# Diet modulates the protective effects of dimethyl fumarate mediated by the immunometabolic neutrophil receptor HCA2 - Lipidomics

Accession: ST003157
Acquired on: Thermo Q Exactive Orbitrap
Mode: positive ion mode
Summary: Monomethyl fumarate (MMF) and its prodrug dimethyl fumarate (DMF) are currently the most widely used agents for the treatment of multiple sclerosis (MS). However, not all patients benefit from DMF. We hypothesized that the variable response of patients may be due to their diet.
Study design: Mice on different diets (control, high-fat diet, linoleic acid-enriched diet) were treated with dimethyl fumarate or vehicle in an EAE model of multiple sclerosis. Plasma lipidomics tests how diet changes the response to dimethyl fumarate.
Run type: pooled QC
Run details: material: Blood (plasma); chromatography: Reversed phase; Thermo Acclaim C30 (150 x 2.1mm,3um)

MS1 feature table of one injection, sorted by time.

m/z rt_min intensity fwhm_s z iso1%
1934.942 10.66 7.0e6 11 2 136
2327.734 10.66 6.7e6 14 1 166
1948.951 10.66 6.4e6 14 - -
1544.660 10.66 5.9e6 14 - -
2328.235 10.66 5.7e6 14 2 193
1555.653 10.66 5.5e6 18 - -
2330.754 10.66 4.8e6 14 1 104
2355.758 10.72 7.0e6 21 - -
1972.949 10.72 5.5e6 17 - -
1480.887 10.72 5.5e6 13 - -
1974.461 10.72 5.3e6 17 - -
2380.776 10.77 9.1e6 9 - -
2000.478 10.77 9.0e6 12 1 70
2000.980 10.77 8.4e6 12 1 81
1606.678 10.77 5.7e6 19 2 112
1987.970 10.77 5.3e6 9 - -
2403.264 10.77 5.0e6 9 1 116
2404.768 10.77 4.9e6 12 1 206
2010.967 10.77 4.5e6 19 2 132
2401.756 10.77 3.0e6 16 1 216
2414.760 10.77 2.4e6 19 2 160
1212.373 10.77 1.7e6 16 - -
795.611 10.82 9.9e6 22 - -
2427.762 10.82 8.7e6 19 1 156
792.557 10.82 8.5e6 12 1 49
757.624 10.82 8.0e6 16 1 49
603.535 10.82 7.8e6 19 1 42
2014.495 10.82 7.0e6 9 - -
1603.150 10.82 6.6e6 12 - -
2024.478 10.82 6.0e6 16 2 176
2419.790 10.82 5.6e6 16 1 60
2014.994 10.82 4.6e6 13 - -
1612.150 10.82 4.6e6 16 1 91
815.615 10.82 4.2e6 26 - -
2444.771 10.82 3.1e6 13 1 74
819.583 10.82 2.9e6 12 - -
2420.279 10.82 2.5e6 16 - -
2451.765 10.88 9.7e6 13 2 171
2035.975 10.88 9.4e6 13 2 141
2427.266 10.88 6.6e6 13 1 145
2440.274 10.88 5.3e6 13 2 172
1619.690 10.88 4.3e6 19 - -
2847.573 10.88 4.2e6 13 - -
2421.756 10.88 2.5e6 22 1 86
821.589 10.88 2.4e6 13 - -
2834.571 10.88 2.1e6 13 - -
2437.763 10.88 1.2e6 13 - -
2047.472 10.92 1.2e7 13 2 156
1642.675 10.92 1.1e7 9 - -
1631.184 10.92 1.1e7 13 2 156
1226.888 10.92 7.6e6 13 1 58
2023.977 10.92 6.0e6 19 1 177
1227.392 10.92 5.6e6 13 2 79
2034.975 10.92 3.3e6 13 - -
2022.463 10.92 3.1e6 16 2 194
2044.965 10.92 2.0e6 13 - -
2010.467 10.92 1.9e6 13 - -
1215.387 10.92 1.8e6 13 - -
2017.467 10.92 1.4e6 16 - -
1618.174 10.98 1.3e7 33 1 100
796.618 10.98 7.9e6 22 - -
732.589 10.98 1.8e6 12 - -
2393.275 11.03 1.1e7 29 1 102
2392.766 11.03 1.0e7 29 1 105
634.540 11.03 1.0e7 13 1 43
1999.975 11.03 8.7e6 19 - -
718.536 11.03 4.6e6 17 - -
889.581 11.03 4.4e6 13 - -
2787.071 11.03 2.8e6 32 - -
577.517 11.03 2.1e6 17 - -
1580.197 11.03 2.1e6 19 - -
786.482 11.08 7.9e6 20 1 54
1979.489 11.08 5.8e6 13 - -
2460.763 11.08 2.7e6 13 1 148
1991.483 11.08 2.5e6 17 - -
1964.992 11.14 1.3e7 13 2 174
2752.087 11.14 8.8e6 13 - -
1571.981 11.14 8.1e6 17 1 102
2751.590 11.14 7.3e6 13 - -
1572.408 11.14 7.1e6 17 1 104
1978.990 11.14 7.0e6 13 - -
393.043 11.14 3.8e6 17 2 46
2753.584 11.14 3.7e6 13 - -
393.294 11.14 3.5e6 17 - -
1985.469 11.14 3.0e6 13 - -
2754.083 11.14 2.0e6 13 - -
269.847 11.14 1.6e6 13 - -
269.918 11.14 1.4e6 13 - -
2774.070 11.20 7.5e6 17 1 85
1583.185 11.20 7.5e6 20 2 221
1975.976 11.20 6.9e6 20 2 213
786.742 11.20 6.0e6 17 - -
2368.778 11.20 5.4e6 17 2 247
2377.770 11.20 3.1e6 20 1 111
2378.264 11.20 3.1e6 13 - -
1599.654 11.20 2.9e6 20 1 87
1984.974 11.20 2.8e6 17 - -
1530.139 11.20 2.6e6 23 - -
2762.075 11.20 2.4e6 13 2 201
1986.964 11.24 7.2e6 17 2 289
